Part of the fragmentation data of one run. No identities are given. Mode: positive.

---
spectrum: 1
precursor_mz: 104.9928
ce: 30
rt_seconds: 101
peak_mz: [79.879, 79.055, 67.075, 60.966, 59.943]
abundance: [869, 999, 892, 920, 863]

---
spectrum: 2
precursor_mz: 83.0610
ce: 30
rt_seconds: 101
peak_mz: [83.061, 56.050]
abundance: [999, 39]

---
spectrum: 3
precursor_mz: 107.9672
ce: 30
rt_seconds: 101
peak_mz: [93.058, 81.045, 70.957]
abundance: [77, 999, 34]

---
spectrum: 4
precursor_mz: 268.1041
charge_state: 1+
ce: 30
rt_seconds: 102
peak_mz: [268.104, 136.062]
abundance: [24, 999]

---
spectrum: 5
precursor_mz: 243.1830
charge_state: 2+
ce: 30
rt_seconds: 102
peak_mz: [424.306, 346.241, 345.238, 324.217, 302.196, 243.183, 215.152, 202.107, 193.640, 193.139, 184.170, 173.123, 164.610, 162.076, 123.117, 102.092, 85.065, 81.071, 67.055, 62.061, 57.071]
abundance: [23, 39, 362, 107, 152, 136, 61, 333, 152, 999, 23, 105, 117, 33, 219, 442, 127, 62, 30, 78, 104]

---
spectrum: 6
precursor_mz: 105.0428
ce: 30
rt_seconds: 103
peak_mz: [85.226, 79.055, 73.279, 70.562, 67.565, 50.487]
abundance: [903, 999, 845, 744, 753, 893]

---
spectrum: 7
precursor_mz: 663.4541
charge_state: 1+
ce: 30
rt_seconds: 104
peak_mz: [551.329, 495.266, 439.204, 383.141, 57.071]
abundance: [122, 999, 448, 96, 30]

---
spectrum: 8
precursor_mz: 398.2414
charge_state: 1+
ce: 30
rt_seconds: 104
peak_mz: [398.242]
abundance: [999]

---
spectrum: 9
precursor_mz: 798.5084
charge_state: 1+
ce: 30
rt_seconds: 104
peak_mz: [495.266, 136.062]
abundance: [22, 999]

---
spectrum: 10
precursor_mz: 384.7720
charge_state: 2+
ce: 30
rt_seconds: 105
peak_mz: [586.378, 585.375, 467.348, 402.213, 384.772, 302.196, 284.186, 234.178, 202.108, 193.139, 184.170, 128.107, 123.117, 103.095, 102.092, 84.081, 81.071, 62.061]
abundance: [50, 271, 20, 37, 100, 37, 97, 63, 131, 22, 29, 51, 183, 24, 999, 31, 49, 61]

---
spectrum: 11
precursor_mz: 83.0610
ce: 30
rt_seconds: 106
peak_mz: [83.061, 56.050]
abundance: [999, 49]

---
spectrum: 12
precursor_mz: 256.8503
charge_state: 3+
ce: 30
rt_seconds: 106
peak_mz: [345.238, 324.217, 303.200, 302.196, 293.191, 284.186, 206.146, 202.107, 193.640, 193.139, 184.170, 173.123, 172.079, 164.610, 162.076, 145.050, 128.107, 124.120, 123.117, 112.112, 103.095, 102.092, 95.086, 85.065, 84.081, 81.071, 67.055, 62.061]
abundance: [198, 91, 49, 402, 42, 51, 28, 299, 80, 606, 32, 24, 155, 117, 25, 45, 44, 43, 591, 298, 40, 999, 31, 37, 37, 171, 24, 120]

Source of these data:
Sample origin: Mus musculus
MS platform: Thermo Q Exactive HF-X Orbitrap
Sample: extract: acetonitrile/methanol/water 4/4/2; genotype: hepatic Pptc7 knockout; treatment: fasting 18 h; material: Liver; method: HILIC positive mode; chromatography: HILIC; Merck ZIC-HILIC (2.1x100 mm, 3.5 μm)
Dataset: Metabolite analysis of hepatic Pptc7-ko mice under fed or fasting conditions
